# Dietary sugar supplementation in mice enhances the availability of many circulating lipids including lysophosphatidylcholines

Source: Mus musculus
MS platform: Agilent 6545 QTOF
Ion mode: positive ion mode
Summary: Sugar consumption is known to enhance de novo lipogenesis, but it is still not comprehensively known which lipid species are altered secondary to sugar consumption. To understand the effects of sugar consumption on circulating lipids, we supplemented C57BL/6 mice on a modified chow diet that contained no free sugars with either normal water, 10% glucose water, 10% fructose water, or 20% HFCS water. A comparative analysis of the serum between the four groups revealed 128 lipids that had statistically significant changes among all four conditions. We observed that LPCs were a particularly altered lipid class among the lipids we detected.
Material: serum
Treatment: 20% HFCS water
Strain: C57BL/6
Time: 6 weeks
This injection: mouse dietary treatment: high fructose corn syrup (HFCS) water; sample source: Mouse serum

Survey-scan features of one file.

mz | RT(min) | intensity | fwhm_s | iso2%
637.5 | 11.64 | 3.9e2 | 3 | -
434.8 | 11.66 | 3.6e2 | 44 | -
990.7 | 11.66 | 3.4e2 | 10 | -
772.6 | 11.67 | 3.5e2 | 7 | -
439.4 | 11.68 | 1.2e3 | 7 | -
439.9 | 11.68 | 7.5e2 | 6 | -
456.8 | 11.68 | 3.9e2 | 18 | -
430.8 | 11.70 | 5.6e2 | 6 | -
660.5 | 11.71 | 4.2e2 | 23 | -
550.9 | 11.74 | 4.3e2 | 37 | -
571.9 | 11.74 | 3.2e2 | 4 | -
224.9 | 11.78 | 3.4e2 | 18 | -
804.5 | 11.81 | 3.7e2 | 7 | -
664.5 | 11.82 | 4.9e2 | 12 | -
472.4 | 11.83 | 8.5e2 | 7 | -
536.4 | 11.83 | 7.8e2 | 5 | -
388.3 | 11.83 | 5.7e2 | 6 | -
458.4 | 11.84 | 2.5e3 | 6 | -
484.4 | 11.85 | 3.4e2 | 5 | -
409.3 | 11.86 | 7.2e2 | 6 | -
259.2 | 11.86 | 5.7e2 | 5 | -
665.0 | 11.86 | 4.3e2 | 12 | -
819.7 | 11.86 | 3.8e2 | 6 | -
660.5 | 11.88 | 3.5e2 | 13 | -
748.8 | 11.88 | 3.3e2 | 11 | -
336.3 | 11.91 | 5.7e2 | 13 | -
760.5 | 11.94 | 4.4e2 | 23 | -
615.5 | 11.94 | 3.4e2 | 8 | -
990.7 | 11.95 | 3.4e2 | 2 | -
848.5 | 11.96 | 3.6e2 | 6 | -
362.3 | 12.02 | 4.8e2 | 4 | -
723.6 | 12.03 | 1.2e3 | 6 | -
704.5 | 12.03 | 3.4e2 | 13 | -
748.8 | 12.03 | 3.2e2 | 7 | -
456.8 | 12.05 | 4.1e2 | 25 | -
582.4 | 12.08 | 4.3e2 | 5 | -
224.9 | 12.09 | 3.8e2 | 26 | -
596.4 | 12.09 | 3.6e2 | 4 | -
475.4 | 12.10 | 3.6e2 | 5 | -
637.5 | 12.10 | 3.6e2 | 7 | -
474.4 | 12.10 | 6.2e2 | 9 | -
1094.5 | 12.11 | 4.5e2 | 8 | -
571.4 | 12.12 | 4.7e2 | 19 | -
484.4 | 12.12 | 3.5e2 | 10 | -
693.5 | 12.13 | 4.6e2 | 16 | -
892.5 | 12.13 | 3.5e2 | 6 | -
860.7 | 12.15 | 3.3e2 | 16 | -
694.0 | 12.18 | 4.3e2 | 12 | -
458.4 | 12.19 | 1.1e3 | 7 | -
325.3 | 12.19 | 5.2e2 | 4 | -
528.4 | 12.20 | 3.9e2 | 18 | -
236.9 | 12.20 | 3.6e2 | 6 | -
1094.6 | 12.22 | 8.0e2 | 17 | -
1095.1 | 12.27 | 7.3e2 | 16 | -
1094.9 | 12.28 | 9.0e2 | 15 | -
434.8 | 12.29 | 3.3e2 | 10 | -
660.5 | 12.31 | 3.5e2 | 9 | -
484.4 | 12.32 | 5.0e2 | 3 | -
711.4 | 12.33 | 1.7e3 | 2 | -
473.2 | 12.33 | 9.8e2 | 6 | -
725.4 | 12.34 | 1.5e3 | 3 | -
1279.6 | 12.35 | 5.7e2 | 4 | -
1095.4 | 12.35 | 4.1e2 | 9 | -
750.5 | 12.36 | 7.5e2 | 6 | -
902.6 | 12.36 | 6.4e2 | 6 | -
696.4 | 12.36 | 4.4e2 | 5 | -
1258.6 | 12.37 | 9.7e2 | 4 | -
680.4 | 12.38 | 8.1e2 | 8 | -
1241.6 | 12.38 | 5.7e2 | 3 | -
565.2 | 12.39 | 6.1e2 | 6 | -
841.2 | 12.39 | 5.5e2 | 4 | -
760.5 | 12.39 | 3.6e2 | 21 | -
819.3 | 12.39 | 4.0e2 | 5 | -
679.4 | 12.42 | 8.1e2 | 10 | -
290.3 | 12.45 | 4.1e2 | 6 | -
723.1 | 12.48 | 4.3e2 | 6 | -
236.9 | 12.48 | 3.4e2 | 9 | -
733.6 | 12.50 | 7.1e2 | 5 | -
722.6 | 12.51 | 4.9e2 | 7 | -
728.6 | 12.51 | 3.4e2 | 5 | -
286.9 | 12.53 | 3.3e2 | 11 | -
701.5 | 12.54 | 4.0e2 | 4 | -
892.5 | 12.58 | 3.5e2 | 6 | -
704.5 | 12.59 | 3.3e2 | 8 | -
528.4 | 12.59 | 4.2e2 | 19 | -
804.5 | 12.63 | 4.1e2 | 69 | -
579.5 | 12.63 | 3.7e2 | 4 | -
385.2 | 12.64 | 1.0e3 | 6 | -
712.5 | 12.64 | 8.1e2 | 5 | -
421.3 | 12.64 | 6.0e2 | 7 | -
430.4 | 12.65 | 5.2e2 | 6 | -
726.5 | 12.65 | 3.7e2 | 2 | -
256.3 | 12.66 | 1.8e3 | 10 | -
642.4 | 12.66 | 1.0e3 | 5 | -
669.5 | 12.66 | 5.3e2 | 6 | -
848.5 | 12.66 | 4.5e2 | 51 | -
615.6 | 12.67 | 4.5e2 | 3 | -
408.3 | 12.68 | 7.9e2 | 8 | -
638.8 | 12.68 | 7.7e2 | 34 | -
673.5 | 12.68 | 4.2e2 | 2 | -
278.2 | 12.68 | 4.1e2 | 6 | -
647.4 | 12.68 | 6.6e2 | 5 | -
645.6 | 12.68 | 5.2e2 | 4 | -
304.3 | 12.68 | 4.5e2 | 16 | -
760.5 | 12.68 | 4.2e2 | 26 | -
323.2 | 12.68 | 4.0e2 | 5 | -
638.3 | 12.68 | 3.9e2 | 6 | -
473.3 | 12.68 | 3.9e2 | 3 | -
202.9 | 12.69 | 1.3e3 | 13 | -
434.8 | 12.69 | 6.7e2 | 10 | -
457.3 | 12.69 | 4.5e2 | 5 | -
748.8 | 12.69 | 4.3e2 | 7 | -
946.8 | 12.69 | 4.0e2 | 7 | -
440.9 | 12.70 | 1.5e3 | 268 | -
435.3 | 12.70 | 9.9e2 | 6 | -
276.3 | 12.70 | 7.4e2 | 5 | -
968.8 | 12.70 | 4.4e2 | 7 | -
654.8 | 12.70 | 3.9e2 | 9 | -
307.3 | 12.71 | 9.5e2 | 6 | -
792.8 | 12.71 | 7.1e2 | 9 | -
266.2 | 12.71 | 5.2e2 | 7 | -
836.8 | 12.71 | 4.9e2 | 37 | -
257.2 | 12.71 | 4.2e2 | 5 | -
550.9 | 12.71 | 4.1e2 | 10 | -
383.3 | 12.71 | 3.6e2 | 5 | -
858.7 | 12.71 | 3.3e2 | 16 | -
283.3 | 12.72 | 2.2e3 | 10 | -
329.2 | 12.72 | 1.4e3 | 5 | -
280.3 | 12.72 | 1.4e3 | 10 | -
284.3 | 12.72 | 1.2e3 | 10 | -
302.2 | 12.72 | 9.0e2 | 6 | -
632.8 | 12.72 | 4.5e2 | 8 | -
643.3 | 12.72 | 4.4e2 | 7 | -
371.2 | 12.72 | 3.4e2 | 3 | -
236.9 | 12.73 | 9.6e2 | 8 | -
412.9 | 12.73 | 6.1e2 | 7 | -
610.8 | 12.73 | 4.5e2 | 7 | -
990.7 | 12.73 | 3.4e2 | 6 | -
214.9 | 12.73 | 7.3e2 | 7 | -
257.3 | 12.73 | 4.0e2 | 7 | -
250.2 | 12.73 | 3.7e2 | 5 | -
671.6 | 12.74 | 5.3e2 | 2 | -
1095.3 | 12.74 | 5.2e2 | 7 | -
528.4 | 12.74 | 3.5e2 | 16 | -
1095.1 | 12.75 | 5.5e2 | 11 | -
641.6 | 12.75 | 5.1e2 | 2 | -
242.9 | 12.76 | 2.0e3 | 286 | -
456.8 | 12.76 | 4.1e2 | 26 | -
382.4 | 12.77 | 2.6e3 | 7 | -
376.3 | 12.77 | 1.6e3 | 10 | -
649.7 | 12.77 | 4.6e2 | 5 | -
419.3 | 12.78 | 3.9e2 | 9 | -
751.6 | 12.78 | 4.1e2 | 5 | -
593.6 | 12.79 | 6.3e2 | 8 | -
682.8 | 12.79 | 4.8e2 | 174 | -
286.9 | 12.79 | 4.1e2 | 19 | -
708.4 | 12.80 | 4.5e2 | 5 | -
153.1 | 12.81 | 3.9e2 | 7 | -
572.4 | 12.81 | 3.8e2 | 4 | -
226.2 | 12.82 | 1.6e3 | 7 | -
198.2 | 12.82 | 1.4e3 | 8 | -
268.3 | 12.82 | 1.4e3 | 7 | -
170.2 | 12.82 | 1.3e3 | 7 | -
163.1 | 12.82 | 4.8e2 | 8 | -
212.2 | 12.83 | 1.6e3 | 6 | -
254.2 | 12.83 | 1.5e3 | 7 | -
240.2 | 12.83 | 1.5e3 | 8 | -
184.2 | 12.83 | 1.4e3 | 7 | -
156.1 | 12.83 | 1.3e3 | 8 | -
177.2 | 12.83 | 3.7e2 | 4 | -
303.3 | 12.83 | 1.5e3 | 7 | -
536.4 | 12.83 | 8.4e2 | 6 | -
535.5 | 12.83 | 4.7e2 | 4 | -
792.8 | 12.83 | 4.4e2 | 16 | -
296.3 | 12.84 | 9.3e2 | 7 | -
265.3 | 12.84 | 3.9e2 | 14 | -
593.6 | 12.87 | 4.0e2 | 4 | -
704.5 | 12.89 | 3.5e2 | 13 | -
411.4 | 12.96 | 5.0e2 | 4 | -
451.4 | 12.96 | 4.2e2 | 4 | -
780.6 | 12.96 | 3.3e2 | 8 | -
290.3 | 12.98 | 7.0e2 | 15 | -
572.4 | 13.00 | 4.1e2 | 13 | -
508.5 | 13.03 | 1.9e3 | 6 | -
491.4 | 13.03 | 3.9e2 | 3 | -
513.4 | 13.04 | 7.6e2 | 6 | -
578.5 | 13.04 | 4.5e2 | 2 | -
702.2 | 13.08 | 6.7e2 | 5 | -
456.8 | 13.15 | 3.3e2 | 6 | -
528.4 | 13.17 | 3.3e2 | 10 | -
572.4 | 13.17 | 3.5e2 | 7 | -
796.6 | 13.17 | 3.4e2 | 10 | -
240.2 | 13.18 | 4.9e2 | 4 | -
804.5 | 13.18 | 4.4e2 | 95 | -
286.9 | 13.19 | 3.6e2 | 6 | -
434.8 | 13.19 | 3.5e2 | 17 | -
697.7 | 13.20 | 1.3e3 | 6 | -
619.6 | 13.20 | 1.1e3 | 7 | -
660.5 | 13.20 | 3.6e2 | 7 | -
376.3 | 13.21 | 6.8e2 | 8 | -
303.3 | 13.21 | 4.9e2 | 6 | -
156.1 | 13.21 | 4.5e2 | 6 | -
170.2 | 13.21 | 3.6e2 | 5 | -
226.2 | 13.22 | 4.5e2 | 7 | -
254.2 | 13.22 | 4.2e2 | 4 | -
321.3 | 13.22 | 1.6e3 | 6 | -
212.2 | 13.22 | 4.0e2 | 6 | -
268.3 | 13.24 | 5.3e2 | 6 | -
184.2 | 13.24 | 4.8e2 | 6 | -
464.4 | 13.25 | 8.6e2 | 7 | -
716.4 | 13.25 | 3.5e2 | 5 | -
752.6 | 13.25 | 3.4e2 | 4 | -
792.8 | 13.26 | 3.7e2 | 6 | -
770.8 | 13.26 | 3.4e2 | 13 | -
503.9 | 13.26 | 3.3e2 | 6 | -
462.8 | 13.27 | 9.9e2 | 78 | -
469.4 | 13.27 | 7.3e2 | 6 | -
534.5 | 13.27 | 3.6e2 | 3 | -
647.4 | 13.27 | 3.6e2 | 3 | -
663.4 | 13.28 | 3.5e2 | 5 | -
726.5 | 13.29 | 1.1e3 | 5 | -
507.4 | 13.29 | 7.5e2 | 23 | -
669.4 | 13.30 | 9.5e2 | 5 | -
934.6 | 13.30 | 3.3e2 | 3 | -
625.4 | 13.31 | 1.1e3 | 6 | -
683.5 | 13.31 | 4.4e2 | 5 | -
616.5 | 13.31 | 4.3e2 | 96 | -
457.3 | 13.31 | 3.7e2 | 3 | -
704.5 | 13.36 | 3.3e2 | 4 | -
572.4 | 13.37 | 4.2e2 | 18 | -
760.5 | 13.39 | 5.2e2 | 74 | -
752.6 | 13.40 | 4.4e2 | 20 | -
286.9 | 13.41 | 3.4e2 | 8 | -
434.8 | 13.42 | 3.2e2 | 5 | -
733.6 | 13.43 | 3.7e2 | 5 | -
528.4 | 13.43 | 3.3e2 | 8 | -
506.4 | 13.45 | 2.0e3 | 24 | -
374.9 | 13.47 | 3.6e2 | 11 | -
425.4 | 13.49 | 3.6e2 | 5 | -
520.4 | 13.53 | 6.7e2 | 24 | -
836.8 | 13.54 | 3.4e2 | 7 | -
770.8 | 13.54 | 3.3e2 | 4 | -
660.7 | 13.55 | 6.9e2 | 5 | -
441.3 | 13.56 | 2.4e3 | 24 | -
457.3 | 13.56 | 4.6e2 | 12 | -
419.3 | 13.58 | 2.0e3 | 16 | -
286.9 | 13.60 | 4.3e2 | 12 | -
224.9 | 13.62 | 5.9e2 | 82 | -
352.9 | 13.62 | 4.6e2 | 10 | -
751.6 | 13.68 | 9.6e2 | 6 | -
376.3 | 13.68 | 3.4e2 | 4 | -
719.9 | 13.70 | 3.8e2 | 5 | -
1394.8 | 13.71 | 9.3e2 | 6 | -
579.5 | 13.71 | 6.9e2 | 2 | -
1372.8 | 13.72 | 7.4e2 | 6 | -
482.5 | 13.72 | 4.6e2 | 20 | -
716.4 | 13.72 | 3.5e2 | 5 | -
708.6 | 13.74 | 3.6e2 | 11 | -
579.5 | 13.75 | 1.1e3 | 4 | -
660.6 | 13.76 | 4.3e2 | 23 | -
423.3 | 13.76 | 3.4e2 | 3 | -
528.4 | 13.80 | 3.4e2 | 6 | -
352.9 | 13.82 | 3.7e2 | 12 | -
374.9 | 13.83 | 3.4e2 | 20 | -
572.4 | 13.84 | 3.4e2 | 7 | -
445.4 | 13.85 | 4.0e2 | 5 | -
286.9 | 13.85 | 5.3e2 | 86 | -
442.3 | 13.85 | 3.7e2 | 4 | -
616.5 | 13.85 | 3.3e2 | 10 | -
660.8 | 13.87 | 4.8e2 | 55 | -
352.4 | 13.87 | 3.4e2 | 4 | -
704.5 | 13.87 | 3.3e2 | 13 | -
224.9 | 13.95 | 4.2e2 | 10 | -
503.9 | 13.97 | 3.3e2 | 4 | -
339.3 | 14.04 | 3.5e2 | 4 | -
716.4 | 14.04 | 3.4e2 | 26 | -
304.3 | 14.06 | 4.1e2 | 8 | -
484.4 | 14.06 | 4.0e2 | 29 | -
467.4 | 14.13 | 4.8e2 | 4 | -
675.5 | 14.14 | 4.2e2 | 5 | -
871.6 | 14.16 | 3.6e2 | 3 | -
441.3 | 14.16 | 3.6e2 | 5 | -
572.4 | 14.16 | 3.4e2 | 12 | -
344.3 | 14.17 | 7.9e2 | 6 | -
828.6 | 14.18 | 2.2e3 | 6 | 22
842.6 | 14.18 | 8.5e2 | 5 | -
806.5 | 14.19 | 2.0e3 | 6 | -
784.5 | 14.19 | 4.5e2 | 4 | -
219.2 | 14.19 | 2.0e3 | 6 | -
224.9 | 14.29 | 4.2e2 | 11 | -
823.6 | 14.31 | 3.4e2 | 3 | -
778.5 | 14.35 | 5.5e2 | 7 | -
660.5 | 14.36 | 3.7e2 | 43 | -
572.4 | 14.38 | 3.9e2 | 18 | -
806.6 | 14.39 | 3.2e2 | 5 | -
740.5 | 14.41 | 5.0e2 | 6 | -
670.5 | 14.41 | 3.2e2 | 4 | -
723.5 | 14.44 | 3.9e2 | 4 | -
701.6 | 14.45 | 1.9e3 | 6 | -
528.4 | 14.46 | 4.0e2 | 9 | -
805.6 | 14.54 | 1.7e3 | 3 | -
616.5 | 14.54 | 4.8e2 | 43 | -
751.6 | 14.55 | 1.4e3 | 6 | -
826.5 | 14.58 | 7.8e2 | 10 | -
704.5 | 14.58 | 3.4e2 | 8 | -
376.3 | 14.58 | 4.6e2 | 7 | -
855.6 | 14.61 | 7.4e2 | 8 | -
854.6 | 14.65 | 1.3e3 | 8 | -
284.3 | 14.65 | 4.6e2 | 65 | -
224.9 | 14.65 | 4.5e2 | 22 | -
776.2 | 14.66 | 5.8e2 | 5 | -
778.2 | 14.67 | 3.5e2 | 3 | -
264.9 | 14.67 | 1.2e3 | 149 | -
554.4 | 14.67 | 9.8e2 | 6 | -
803.2 | 14.67 | 3.2e2 | 5 | -
607.5 | 14.72 | 5.3e2 | 4 | -
501.4 | 14.72 | 4.8e2 | 4 | -
606.5 | 14.74 | 1.2e3 | 6 | -
541.4 | 14.74 | 1.0e3 | 6 | -
519.4 | 14.74 | 9.4e2 | 7 | -
620.5 | 14.74 | 6.0e2 | 6 | -
903.5 | 14.77 | 5.9e2 | 4 | -
892.5 | 14.77 | 3.6e2 | 2 | -
881.5 | 14.77 | 1.1e3 | 5 | -
876.6 | 14.77 | 9.2e2 | 6 | -
859.5 | 14.77 | 5.9e2 | 6 | -
599.5 | 14.78 | 1.0e3 | 5 | -
638.8 | 14.79 | 3.6e2 | 18 | -
679.7 | 14.81 | 2.6e3 | 5 | 17
638.4 | 14.81 | 1.9e3 | 5 | -
652.5 | 14.81 | 1.1e3 | 6 | -
701.7 | 14.81 | 7.6e2 | 5 | -
621.6 | 14.81 | 6.1e2 | 7 | -
551.3 | 14.82 | 4.9e2 | 5 | -
705.7 | 14.82 | 8.5e2 | 5 | -
568.5 | 14.83 | 1.2e3 | 2 | -
362.3 | 14.83 | 8.7e2 | 6 | -
388.4 | 14.83 | 8.5e2 | 5 | -
653.5 | 14.83 | 6.8e2 | 5 | -
760.5 | 14.86 | 4.5e2 | 62 | -
832.6 | 14.88 | 3.9e2 | 3 | -
469.4 | 14.91 | 1.2e3 | 2 | -
852.6 | 14.91 | 4.7e2 | 11 | -
616.5 | 14.92 | 4.8e2 | 11 | -
908.5 | 14.93 | 4.9e2 | 10 | -
625.5 | 14.94 | 6.9e2 | 7 | -
730.5 | 14.94 | 5.7e2 | 13 | -
575.5 | 14.94 | 3.5e2 | 4 | -
469.4 | 14.95 | 1.9e3 | 5 | -
830.6 | 14.95 | 1.8e3 | 14 | -
902.6 | 14.95 | 8.3e2 | 6 | -
536.5 | 14.96 | 1.9e3 | 5 | -
435.4 | 14.96 | 7.4e2 | 5 | -
522.5 | 14.97 | 2.4e3 | 6 | -
697.5 | 14.97 | 1.2e3 | 6 | -
711.5 | 14.97 | 8.4e2 | 5 | -
907.5 | 14.97 | 8.1e2 | 6 | -
805.6 | 14.97 | 5.1e2 | 11 | -
929.5 | 14.97 | 3.3e2 | 6 | -
831.6 | 14.97 | 8.6e2 | 14 | -
653.4 | 14.97 | 7.8e2 | 6 | -
689.6 | 14.97 | 7.7e2 | 6 | -
626.5 | 14.97 | 3.5e2 | 6 | -
754.6 | 14.98 | 8.5e2 | 5 | -
675.4 | 14.98 | 6.1e2 | 6 | -
885.5 | 14.98 | 5.2e2 | 6 | -
808.6 | 14.98 | 3.9e2 | 8 | -
224.9 | 14.98 | 3.5e2 | 8 | -
691.4 | 14.99 | 5.7e2 | 6 | -
518.5 | 15.02 | 3.4e2 | 5 | -
660.5 | 15.06 | 3.3e2 | 12 | -
304.3 | 15.06 | 1.2e3 | 6 | -
284.3 | 15.08 | 3.2e2 | 5 | -
716.4 | 15.09 | 3.8e2 | 9 | -
224.9 | 15.10 | 4.4e2 | 5 | -
733.9 | 15.15 | 6.8e2 | 7 | -
792.6 | 15.15 | 4.2e2 | 14 | -
1400.8 | 15.16 | 1.2e3 | 6 | -
1422.8 | 15.17 | 1.3e3 | 6 | -
484.4 | 15.17 | 3.7e2 | 10 | -
734.9 | 15.17 | 3.3e2 | 3 | -
366.4 | 15.18 | 2.1e3 | 6 | -
734.4 | 15.18 | 6.0e2 | 7 | -
572.4 | 15.18 | 4.9e2 | 108 | -
779.5 | 15.18 | 4.3e2 | 11 | -
469.4 | 15.21 | 3.7e2 | 6 | -
778.5 | 15.21 | 1.0e3 | 12 | -
528.4 | 15.21 | 5.3e2 | 49 | -
396.9 | 15.22 | 3.7e2 | 32 | -
425.4 | 15.23 | 5.1e2 | 21 | -
716.4 | 15.25 | 3.5e2 | 8 | -
870.5 | 15.26 | 5.3e2 | 6 | -
864.5 | 15.26 | 3.8e2 | 6 | -
517.9 | 15.26 | 3.4e2 | 3 | -
447.3 | 15.27 | 6.6e2 | 26 | -
978.5 | 15.27 | 4.5e2 | 8 | -
908.5 | 15.27 | 4.3e2 | 11 | -
553.4 | 15.27 | 4.0e2 | 5 | -
1000.5 | 15.27 | 3.4e2 | 5 | -
625.5 | 15.28 | 4.3e2 | 6 | -
